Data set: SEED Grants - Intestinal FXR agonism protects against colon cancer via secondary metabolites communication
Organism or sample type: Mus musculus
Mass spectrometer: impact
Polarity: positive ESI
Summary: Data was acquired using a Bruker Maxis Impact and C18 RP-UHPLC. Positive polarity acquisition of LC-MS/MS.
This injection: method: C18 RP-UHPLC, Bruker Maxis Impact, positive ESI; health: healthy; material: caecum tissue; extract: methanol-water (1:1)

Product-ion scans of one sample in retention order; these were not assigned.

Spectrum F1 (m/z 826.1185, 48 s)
624.038   2, 623.032   15, 622.030   100, 540.007   2, 205.098   9, 189.073   5, 188.071   31

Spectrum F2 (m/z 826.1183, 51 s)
624.032   2, 623.032   14, 622.029   100, 205.097   8, 189.073   4, 188.071   32, 146.060   2

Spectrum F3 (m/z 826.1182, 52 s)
624.034   2, 623.031   13, 622.028   100, 540.008   2, 205.097   9, 189.073   3, 188.071   31, 146.060   3

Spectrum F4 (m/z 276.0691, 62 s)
276.069   100, 260.055   6, 258.058   29, 216.015   8, 191.039   4, 190.032   13, 188.016   5, 150.009   4, 149.007   30, 137.007   4

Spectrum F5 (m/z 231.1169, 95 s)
169.081   14, 168.082   33, 167.074   17, 159.103   18, 158.097   100, 156.080   22, 146.065   10, 144.079   15, 143.072   79, 130.066   23

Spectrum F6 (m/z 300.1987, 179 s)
273.101   10, 216.123   18, 203.118   11, 202.107   100, 181.073   10, 159.062   19, 145.049   58, 123.119   29, 115.042   16, 102.093   21

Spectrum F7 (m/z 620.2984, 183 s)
558.018   30, 541.009   11, 540.006   100, 477.989   36, 475.994   23, 455.987   19, 415.971   15, 413.978   15, 393.972   21, 331.953   12

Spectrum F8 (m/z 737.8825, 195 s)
729.373   64, 622.036   60, 442.228   49, 371.193   94, 354.167   80, 258.142   54, 258.108   100, 231.120   45, 230.114   93, 212.105   64

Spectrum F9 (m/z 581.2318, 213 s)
314.135   7, 229.120   11, 226.117   6, 212.132   6, 211.131   17, 210.129   100, 204.066   5, 203.079   5, 200.127   5, 196.113   25

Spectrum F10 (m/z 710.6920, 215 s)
687.377   16, 644.811   11, 644.320   11, 579.298   13, 418.204   11, 241.120   13, 229.123   11, 201.121   56, 175.118   18, 173.130   100

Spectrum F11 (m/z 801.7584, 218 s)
794.530   8, 496.310   10, 383.230   23, 284.158   29, 258.140   10, 188.107   15, 187.109   100, 185.091   15, 157.096   11, 129.102   7

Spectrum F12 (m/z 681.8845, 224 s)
623.031   15, 622.028   100, 369.210   12, 298.177   7, 201.125   10, 185.093   9, 173.130   9, 157.095   16, 129.099   10, 120.078   6
